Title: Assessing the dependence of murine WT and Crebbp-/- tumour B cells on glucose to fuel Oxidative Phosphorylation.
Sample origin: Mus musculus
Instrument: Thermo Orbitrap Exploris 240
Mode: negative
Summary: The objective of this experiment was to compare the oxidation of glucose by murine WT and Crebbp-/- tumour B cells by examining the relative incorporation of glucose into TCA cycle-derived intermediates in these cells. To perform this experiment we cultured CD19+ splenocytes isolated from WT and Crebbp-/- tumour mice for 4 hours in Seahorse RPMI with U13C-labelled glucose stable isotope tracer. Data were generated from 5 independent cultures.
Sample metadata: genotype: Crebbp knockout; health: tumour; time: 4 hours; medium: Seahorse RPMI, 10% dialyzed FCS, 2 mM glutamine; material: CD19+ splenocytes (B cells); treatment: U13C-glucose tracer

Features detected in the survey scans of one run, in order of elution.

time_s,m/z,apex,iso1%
10,106.041,1.9e5,-
15,79.957,8.7e4,-
20,169.098,7.5e5,-
24,149.108,5.9e5,-
24,106.041,1.7e5,-
28,116.929,2.5e5,-
29,194.906,2.0e5,-
29,143.916,6.5e4,-
37,79.957,9.1e4,-
38,169.098,7.6e5,-
38,106.041,1.8e5,-
43,79.957,9.1e4,-
60,106.041,3.4e5,-
60,83.025,9.3e4,-
61,194.906,2.6e5,-
65,166.059,5.1e4,-
68,98.394,1.0e5,-
69,74.007,3.2e5,-
69,592.364,1.0e5,75
69,823.551,9.4e4,-
70,149.108,6.2e5,-
70,795.519,4.0e5,55
70,723.479,2.7e5,102
70,98.507,2.4e5,-
70,797.535,1.9e5,64
70,817.503,1.9e5,48
70,821.536,1.5e5,60
70,461.160,9.8e4,-
70,417.765,7.9e4,-
70,743.487,7.6e4,-
70,843.518,7.4e4,-
70,845.534,6.3e4,-
70,856.510,5.9e4,-
71,753.538,5.7e5,38
71,771.519,5.4e5,-
71,750.528,4.4e5,36
71,745.503,3.5e5,-
71,769.503,3.2e5,64
71,819.519,2.8e5,57
71,710.471,2.0e5,96
71,869.555,1.9e5,54
71,803.071,1.9e5,52
71,83.058,1.5e5,-
71,793.502,1.4e5,48
71,871.535,1.4e5,71
71,814.561,1.1e5,-
71,721.503,1.1e5,-
71,719.487,8.7e4,-
71,848.545,7.1e4,-
71,841.503,6.3e4,-
71,98.618,6.0e4,-
71,83.170,4.7e4,-
71,93.174,4.7e4,-
72,861.553,6.7e5,50
72,416.761,6.0e5,57
72,98.395,5.5e5,-
72,833.518,5.4e5,-
72,808.513,5.3e5,59
72,832.514,5.1e5,-
72,784.514,4.2e5,48
72,664.065,4.1e5,38
72,74.007,4.0e5,-
72,782.498,3.3e5,60
72,92.726,3.1e5,-
72,392.761,3.0e5,58
72,881.519,2.2e5,53
72,418.777,1.8e5,-
72,793.560,1.7e5,-
72,891.570,1.6e5,-
72,92.838,1.6e5,-
72,653.302,1.4e5,-
72,273.127,1.2e5,-
72,87.393,1.1e5,-
72,98.171,1.0e5,-
72,74.119,1.0e5,-
72,95.281,1.0e5,-
72,824.551,9.2e4,-
72,792.518,8.5e4,-
72,90.059,8.2e4,-
72,72.009,7.6e4,-
72,795.575,6.0e4,-
72,87.504,4.4e4,-
73,758.498,4.7e5,56
73,473.283,3.7e5,40
73,404.761,2.3e5,36
73,587.385,2.2e5,73
73,321.211,1.6e5,-
73,402.745,1.4e5,-
73,814.540,1.1e5,65
73,89.611,5.5e4,-
73,87.838,5.3e4,-
74,325.184,7.6e5,22
74,395.244,2.7e5,34
74,732.482,1.8e5,39
74,314.078,9.4e4,-
74,84.724,8.1e4,-
74,279.164,6.6e4,-
74,415.753,6.2e4,-
74,855.503,6.1e4,-
74,863.537,5.9e4,-
75,778.578,4.9e5,49
75,339.200,4.0e5,19
75,309.280,1.3e5,-
75,365.343,9.6e4,-
75,353.200,7.8e4,-
75,167.037,6.3e4,-
75,72.825,6.3e4,-
76,297.153,3.1e5,20
76,777.564,3.0e5,-
76,769.551,2.6e5,38
76,786.508,1.6e5,-
76,421.227,1.5e5,-
76,309.174,1.4e5,-
76,82.946,1.0e5,-
76,719.534,9.3e4,-
76,331.265,9.2e4,-
76,864.539,9.2e4,-
76,85.172,8.5e4,-
76,435.957,7.5e4,-
77,714.508,7.0e5,45
77,772.529,6.2e5,-
77,313.079,5.9e5,-
77,279.233,3.5e5,-
77,250.145,3.2e5,-
77,681.296,3.0e5,50
77,77.477,1.9e5,-
77,895.590,1.1e5,-
77,646.614,1.0e5,-
77,534.489,8.2e4,-
77,337.206,6.4e4,-
78,749.532,7.5e5,-
78,867.559,4.7e5,-
78,741.528,2.8e5,-
78,852.576,2.5e5,-
78,892.571,2.3e5,63
78,303.233,1.8e5,-
78,327.233,1.6e5,-
78,644.599,1.3e5,-
78,684.262,9.2e4,-
78,417.073,9.2e4,-
78,337.311,7.5e4,-
78,251.096,7.7e5,-
78,283.253,6.4e5,23
78,871.590,6.3e5,-
78,724.530,3.9e5,53
78,109.041,3.3e5,-
78,299.259,3.2e5,-
78,536.505,2.8e5,43
78,878.592,2.5e5,-
78,688.492,1.5e5,-
78,447.064,1.3e5,-
78,315.075,1.2e5,-
78,367.358,1.1e5,-
78,239.129,1.0e5,-
78,729.563,9.3e4,-
78,93.618,9.0e4,-
79,742.540,7.1e5,51
79,752.561,6.7e5,48
79,283.273,5.9e5,-
79,115.030,5.4e5,-
79,271.228,3.7e5,-
79,283.249,3.2e5,-
79,253.218,3.0e5,-
79,768.547,2.9e5,-
79,311.099,2.9e5,-
79,373.045,1.9e5,-
79,269.212,1.9e5,-
79,256.227,1.8e5,-
79,283.281,1.8e5,-
79,255.175,1.6e5,-
79,832.607,1.6e5,-
79,90.951,1.5e5,-
79,613.541,1.5e5,-
79,769.532,1.5e5,-
79,742.609,1.4e5,-
79,299.202,1.3e5,-
79,756.574,1.2e5,-
79,760.493,1.2e5,-
79,639.153,1.0e5,-
79,712.294,1.0e5,-
79,243.196,9.4e4,-
79,704.578,8.6e4,-
80,722.513,7.1e5,55
80,822.578,6.4e5,-
80,241.217,6.1e5,16
80,740.525,5.6e5,-
80,716.525,4.9e5,40
80,297.244,4.1e5,27
80,816.539,4.1e5,-
80,854.592,3.9e5,69
80,362.237,2.8e5,-
80,702.545,2.4e5,-
80,429.374,2.3e5,-
80,700.529,2.3e5,46
80,297.280,1.9e5,-
80,301.217,1.9e5,-
80,805.579,1.8e5,-
80,894.586,1.8e5,-
80,91.175,1.7e5,-
80,830.592,1.7e5,-
